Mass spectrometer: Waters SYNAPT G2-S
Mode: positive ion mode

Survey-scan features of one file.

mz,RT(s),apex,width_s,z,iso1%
277.217,428,2.0e3,15,-,-
281.176,428,9.6e2,25,-,-
435.236,428,9.0e2,29,-,-
166.085,428,7.2e2,41,-,-
163.149,432,1.9e3,75,-,-
283.172,432,1.8e3,33,-,-
177.165,432,7.3e2,15,-,-
243.175,432,6.2e2,40,-,-
483.257,432,6.1e2,44,-,-
217.196,432,5.6e2,37,-,-
190.934,432,4.1e2,61,-,-
191.180,435,2.0e3,15,-,-
401.231,435,1.0e3,20,-,-
319.227,435,1.0e3,44,-,-
493.239,435,7.6e2,32,-,-
335.183,435,7.4e2,48,-,-
466.211,435,6.2e2,28,-,-
481.241,435,5.9e2,25,-,-
185.116,435,4.4e2,32,-,-
457.239,440,1.3e3,32,-,-
279.195,440,8.3e2,20,-,-
194.118,440,7.8e2,149,-,-
308.209,440,5.7e2,15,-,-
283.242,443,1.5e3,21,-,-
240.232,443,9.6e2,12,-,-
371.165,443,6.5e2,20,-,-
220.112,443,3.6e2,28,-,-
137.966,443,3.5e2,28,-,-
465.211,448,2.3e3,24,-,-
519.256,448,1.6e3,21,-,-
271.189,448,1.4e3,16,-,-
453.187,448,1.3e3,25,-,-
517.236,448,1.2e3,33,-,-
485.269,448,7.3e2,16,-,-
464.285,448,6.4e2,28,-,-
357.203,448,4.2e2,36,-,-
441.186,452,2.1e3,20,-,-
551.282,452,2.1e3,16,-,-
495.257,452,1.9e3,25,-,-
507.255,452,1.4e3,16,1,18
279.156,452,6.4e2,15,-,-
435.178,452,5.0e2,16,-,-
457.278,452,4.6e2,20,-,-
353.194,452,3.6e2,20,-,-
363.212,452,2.0e2,23,-,-
217.032,456,2.1e3,23,-,-
421.220,456,2.1e3,12,-,-
581.329,456,1.8e3,20,-,-
497.274,456,1.2e3,23,-,-
421.182,456,3.9e2,25,-,-
221.116,456,1.8e2,28,-,-
251.128,460,1.3e3,23,-,-
433.182,460,7.3e2,15,-,-
181.073,460,5.7e2,48,-,-
230.143,460,3.1e2,20,-,-
213.112,460,3.0e2,28,-,-
182.059,460,2.9e2,59,-,-
291.195,460,2.8e2,51,-,-
289.125,460,2.1e2,56,-,-
300.215,460,1.8e2,31,-,-
403.210,463,1.1e3,16,-,-
119.958,463,2.8e2,67,-,-
539.307,463,2.4e2,36,-,-
447.235,468,1.5e3,24,-,-
491.261,468,1.1e3,16,-,-
505.278,468,7.5e2,36,-,-
407.204,468,6.6e2,40,-,-
140.962,468,2.8e2,61,-,-
145.955,468,2.5e2,76,-,-
350.254,471,2.1e3,36,-,-
329.230,471,1.7e3,16,-,-
117.960,471,1.1e3,108,-,-
302.232,471,2.9e2,39,-,-
497.266,476,1.2e3,33,-,-
507.288,476,8.8e2,21,-,-
259.167,476,4.5e2,56,-,-
138.980,476,2.3e2,61,-,-
178.122,476,2.0e2,33,-,-
533.221,480,2.4e2,63,-,-
331.261,480,2.1e2,33,-,-
122.097,480,2.1e2,28,-,-
311.127,480,2.0e2,20,-,-
233.077,480,2.0e2,20,-,-
140.994,484,6.0e2,71,-,-
345.205,484,5.1e2,31,-,-
304.300,484,3.6e2,24,-,-
280.097,484,3.4e2,69,-,-
132.056,484,2.6e2,64,-,-
307.187,488,2.2e3,12,-,-
143.960,488,6.8e2,128,-,-
116.973,488,4.1e2,101,-,-
140.990,488,3.0e2,48,-,-
165.114,488,2.3e2,51,-,-
135.971,488,1.7e2,39,-,-
109.970,488,1.6e2,28,-,-
385.178,491,9.4e2,40,-,-
215.890,491,4.0e2,72,-,-
245.880,491,2.8e2,35,-,-
449.195,491,1.8e2,41,-,-
360.244,496,1.7e3,20,-,-
367.245,496,4.0e2,16,-,-
306.894,496,1.5e2,39,-,-
157.084,499,2.3e2,24,-,-
106.952,499,1.1e2,28,-,-
124.965,504,2.0e3,108,-,-
315.195,504,1.1e3,28,-,-
286.311,504,1.1e3,16,-,-
100.511,504,8.8e2,89,-,-
133.976,504,5.0e2,89,-,-
401.152,504,3.9e2,28,-,-
112.967,504,2.6e2,67,-,-
116.963,504,2.3e2,48,-,-
104.955,504,2.0e2,64,-,-
141.936,504,1.9e2,31,-,-
126.961,507,8.1e2,93,-,-
436.344,507,6.3e2,33,-,-
201.074,507,2.6e2,67,-,-
284.813,507,2.1e2,36,-,-
247.166,507,2.0e2,51,-,-
293.209,512,6.6e2,28,-,-
230.142,512,4.6e2,40,-,-
163.099,512,2.9e2,28,-,-
158.098,512,2.4e2,35,-,-
174.090,516,5.2e2,81,-,-
149.083,519,2.4e2,25,-,-
133.064,524,1.6e3,144,-,-
313.235,524,1.3e3,16,-,-
185.116,524,5.3e2,43,-,-
143.981,524,4.7e2,101,-,-
383.308,524,4.5e2,15,-,-
527.291,527,1.5e3,17,-,-
535.325,527,1.3e3,17,-,-
801.459,527,1.0e3,20,-,-
165.991,527,8.0e2,88,-,-
647.870,532,2.3e3,13,-,-
522.306,532,1.8e3,17,-,-
149.024,532,1.3e3,17,-,-
133.087,532,4.7e2,32,-,-
567.306,536,1.3e3,17,-,-
277.213,536,9.5e2,24,-,-
508.382,536,6.4e2,28,-,-
221.139,536,3.6e2,28,-,-
504.825,540,1.6e3,17,-,-
698.407,540,7.3e2,24,-,-
492.279,540,6.6e2,25,-,-
638.378,540,5.2e2,28,-,-
226.159,544,1.9e3,17,-,-
283.224,544,1.5e3,20,-,-
327.251,544,1.1e3,12,-,-
663.460,544,4.2e2,36,-,-
291.230,547,1.3e3,28,-,-
751.512,547,9.4e2,24,-,-
243.885,547,3.3e2,48,-,-
550.431,552,2.0e3,24,-,-
273.094,552,8.1e2,53,-,-
349.235,552,4.5e2,28,-,-
311.126,556,2.4e3,17,-,-
376.318,556,1.7e3,20,-,-
350.266,556,1.6e3,36,-,-
765.532,556,1.4e3,12,-,-
327.101,556,1.0e3,21,-,-
366.242,556,4.8e2,37,-,-
305.245,561,1.3e3,20,-,-
242.249,561,1.1e3,24,-,-
284.816,561,4.4e2,73,-,-
497.394,561,3.6e2,17,-,-
343.132,564,1.8e3,32,1,29
151.097,564,7.5e2,25,-,-
359.105,564,7.4e2,28,-,-
152.023,564,5.5e2,68,-,-
193.132,564,5.4e2,44,-,-
427.210,564,4.9e2,15,-,-
187.145,564,4.7e2,44,-,-
343.223,564,4.2e2,44,-,-
441.298,564,4.1e2,56,-,-
313.234,564,4.0e2,65,-,-
175.131,564,3.6e2,17,-,-
120.081,564,3.2e2,68,-,-
447.271,569,1.8e3,12,-,-
735.522,569,1.5e3,17,-,-
156.043,569,7.3e2,129,-,-
220.112,569,6.8e2,105,-,-
622.472,569,6.5e2,20,-,-
664.517,569,6.2e2,20,-,-
398.242,569,6.0e2,37,-,-
332.331,569,6.0e2,76,-,-
145.106,569,4.8e2,101,-,-
160.098,569,4.7e2,28,-,-
141.067,569,3.8e2,65,-,-
138.055,569,2.2e2,20,-,-
184.889,572,1.9e3,60,-,-
445.169,572,9.3e2,45,-,-
213.146,572,8.1e2,80,-,-
319.260,572,6.9e2,17,-,-
239.090,572,5.6e2,112,-,-
449.199,572,4.7e2,108,-,-
489.193,572,4.0e2,112,-,-
371.257,576,2.3e3,15,-,-
200.863,576,1.5e3,61,-,-
427.304,576,1.3e3,17,-,-
383.277,576,1.2e3,28,-,-
216.838,576,1.2e3,56,-,-
213.111,576,8.3e2,41,-,-
224.029,576,6.0e2,60,-,-
232.811,576,5.6e2,72,-,-
329.229,576,5.1e2,33,-,-
258.821,576,4.5e2,52,-,-
245.136,576,3.3e2,37,-,-
593.218,576,3.3e2,52,-,-
530.853,576,2.7e2,24,-,-
487.361,581,2.3e3,12,-,-
171.150,581,2.0e3,240,1,16
256.263,581,1.9e3,17,-,-
282.279,581,1.6e3,28,-,-
326.381,581,9.6e2,21,1,35
503.333,581,8.1e2,24,-,-
415.281,581,8.1e2,15,-,-
207.111,581,7.6e2,129,-,-
185.115,581,7.6e2,129,-,-
233.080,581,7.1e2,25,-,-
150.103,581,6.7e2,65,-,-
459.310,581,6.2e2,17,-,-
336.837,581,6.2e2,52,-,-
135.003,581,4.1e2,37,-,-
302.078,581,4.0e2,40,-,-
178.134,581,3.3e2,73,-,-
178.098,581,3.3e2,101,-,-
126.067,581,2.8e2,28,-,-
130.087,581,2.7e2,28,-,-
405.173,584,1.0e3,93,-,-
236.168,584,9.9e2,118,-,-
318.124,584,5.4e2,53,-,-
163.124,584,4.8e2,97,-,-
284.824,584,4.2e2,71,-,-
104.071,584,4.0e2,65,-,-
175.133,584,3.7e2,32,-,-
316.762,584,3.0e2,35,-,-
566.887,584,2.7e2,20,-,-
341.246,589,2.4e3,16,-,-
114.067,589,1.6e3,89,-,-
243.121,589,8.4e2,106,-,-
268.850,589,7.9e2,68,-,-
301.163,589,7.1e2,235,-,-
247.167,589,6.6e2,52,-,-
320.863,589,6.0e2,73,-,-
684.202,589,3.8e2,33,-,-
300.789,589,3.5e2,45,-,-
335.220,589,3.3e2,20,-,-
420.884,589,3.1e2,132,-,-
153.103,589,3.0e2,32,-,-
154.099,589,3.0e2,33,-,-
556.772,589,2.9e2,40,-,-
681.270,589,2.4e2,100,-,-
273.095,592,2.0e3,207,-,-
187.127,592,1.3e3,129,-,-
339.252,592,5.4e2,28,-,-
350.255,592,5.0e2,36,-,-
216.923,592,4.8e2,132,-,-
377.176,592,4.4e2,32,-,-
174.082,592,4.0e2,128,-,-
509.200,592,3.5e2,28,-,-
124.076,592,3.2e2,60,-,-
360.364,592,3.0e2,20,-,-
329.191,592,2.5e2,25,-,-
148.087,597,1.2e3,140,-,-
151.124,597,5.5e2,40,-,-
303.105,597,5.2e2,68,-,-
252.876,597,5.2e2,60,-,-
308.208,597,3.8e2,36,-,-
201.111,597,3.6e2,69,-,-
572.743,597,3.2e2,32,-,-
488.787,597,3.2e2,45,-,-
199.095,597,2.7e2,44,-,-
546.825,601,1.8e3,23,-,-
331.209,601,6.9e2,84,-,-
354.286,601,4.5e2,148,-,-
347.293,601,4.3e2,15,-,-
250.867,601,3.8e2,36,-,-
234.895,601,3.5e2,124,-,-
179.118,601,3.5e2,148,-,-
153.114,601,3.2e2,36,-,-
498.900,601,3.0e2,68,-,-
420.799,601,2.1e2,40,-,-
279.093,604,2.4e3,118,1,26
301.075,604,1.7e3,168,-,-
182.058,604,1.5e3,112,-,-
377.211,604,1.3e3,15,-,-
174.128,604,1.1e3,227,-,-
289.126,604,9.8e2,64,-,-
245.100,604,9.6e2,255,-,-
176.119,604,8.8e2,40,-,-
831.678,604,5.0e2,20,-,-
421.234,604,5.0e2,53,-,-
136.049,604,4.8e2,76,-,-
817.663,604,4.5e2,44,-,-
285.204,604,4.2e2,96,-,-
194.130,604,3.1e2,28,-,-
259.079,604,3.0e2,43,-,-
376.259,604,2.6e2,182,-,-
293.173,604,2.5e2,36,-,-
215.126,609,2.4e3,255,-,-
201.074,609,1.2e3,216,-,-
178.122,609,5.2e2,168,-,-
147.092,609,4.2e2,89,-,-
135.092,609,4.1e2,137,-,-
285.131,609,4.0e2,129,-,-
121.040,609,3.6e2,135,-,-
401.141,609,3.2e2,152,-,-
637.245,609,2.9e2,48,-,-
705.130,609,2.4e2,76,-,-
199.181,612,1.3e3,140,-,-
261.131,612,9.6e2,171,-,-
284.295,612,5.8e2,63,-,-
382.316,612,5.5e2,124,-,-
289.068,612,4.3e2,61,-,-
216.126,612,4.2e2,32,-,-
352.809,612,2.8e2,73,-,-
214.115,612,2.5e2,33,-,-
383.314,617,1.8e3,28,-,-
495.339,617,1.2e3,16,-,-
514.871,617,6.4e2,23,-,-
478.830,617,4.6e2,41,-,-
148.113,620,4.9e2,88,-,-
533.220,620,3.7e2,84,-,-
190.097,620,3.6e2,93,-,-
380.898,620,3.5e2,64,-,-
329.229,620,2.9e2,31,-,-
277.106,620,2.9e2,53,-,-
241.177,620,2.9e2,129,-,-
191.117,620,2.7e2,36,-,-
601.277,620,2.5e2,23,-,-
190.134,625,5.2e2,100,-,-
352.898,625,4.8e2,76,-,-
133.077,625,3.9e2,155,-,-
137.071,625,3.6e2,129,-,-
464.858,625,3.0e2,56,-,-
203.130,625,2.6e2,71,-,-
192.137,625,2.2e2,31,-,-
229.069,629,6.8e2,93,-,-
373.219,629,3.4e2,92,-,-
188.119,629,3.2e2,179,-,-
190.108,629,2.8e2,53,-,-
362.926,632,1.2e3,84,-,-
271.188,632,6.9e2,187,-,-
376.218,632,5.8e2,80,-,-
136.022,632,5.6e2,232,-,-
313.163,632,3.8e2,76,-,-
352.103,632,3.5e2,39,-,-
135.003,632,3.0e2,92,-,-
221.164,632,2.5e2,76,-,-
417.116,632,2.5e2,52,-,-
393.297,637,2.3e3,13,-,-
273.167,637,2.2e3,240,-,-
361.147,637,1.6e3,248,1,22
409.271,637,1.0e3,16,-,-
230.143,637,7.9e2,171,-,-
384.845,637,5.2e2,156,-,-
414.214,637,3.1e2,20,-,-
126.067,637,2.9e2,71,-,-
160.087,637,2.4e2,24,-,-
126.078,637,2.2e2,20,-,-
261.110,640,1.3e3,125,-,-
230.247,640,6.5e2,68,-,-
430.907,640,4.9e2,20,-,-
347.132,640,4.7e2,207,-,-
845.691,640,4.0e2,61,-,-
103.076,640,4.0e2,75,-,-
121.077,640,2.4e2,16,-,-
572.834,640,2.0e2,16,-,-
553.380,645,9.3e2,20,-,-
656.794,645,4.9e2,80,-,-
566.887,645,3.2e2,31,-,-
258.280,645,3.1e2,72,-,-
370.867,645,3.0e2,24,-,-
634.877,645,3.0e2,16,-,-
766.763,645,3.0e2,16,-,-
640.821,645,2.4e2,24,-,-
182.191,645,2.4e2,92,-,-
108.949,645,1.7e2,20,-,-
137.108,648,1.0e3,215,-,-
179.129,648,3.4e2,64,-,-
240.005,648,3.3e2,56,-,-
114.092,648,3.2e2,71,-,-
274.097,648,3.2e2,89,-,-
817.675,648,3.1e2,60,-,-
724.778,648,2.5e2,67,-,-
334.099,648,2.2e2,24,-,-
367.152,653,5.7e2,33,-,-
846.702,653,3.8e2,52,-,-
259.116,653,3.6e2,124,-,-
139.100,653,3.3e2,23,-,-
184.110,653,1.9e2,28,-,-
441.297,657,2.1e3,20,-,-
310.914,657,6.4e2,104,-,-
383.126,657,5.2e2,15,-,-
666.827,657,4.5e2,39,-,-
786.823,657,3.4e2,35,-,-
377.180,657,2.5e2,43,-,-
329.231,657,2.3e2,28,-,-
156.080,657,1.9e2,75,-,-
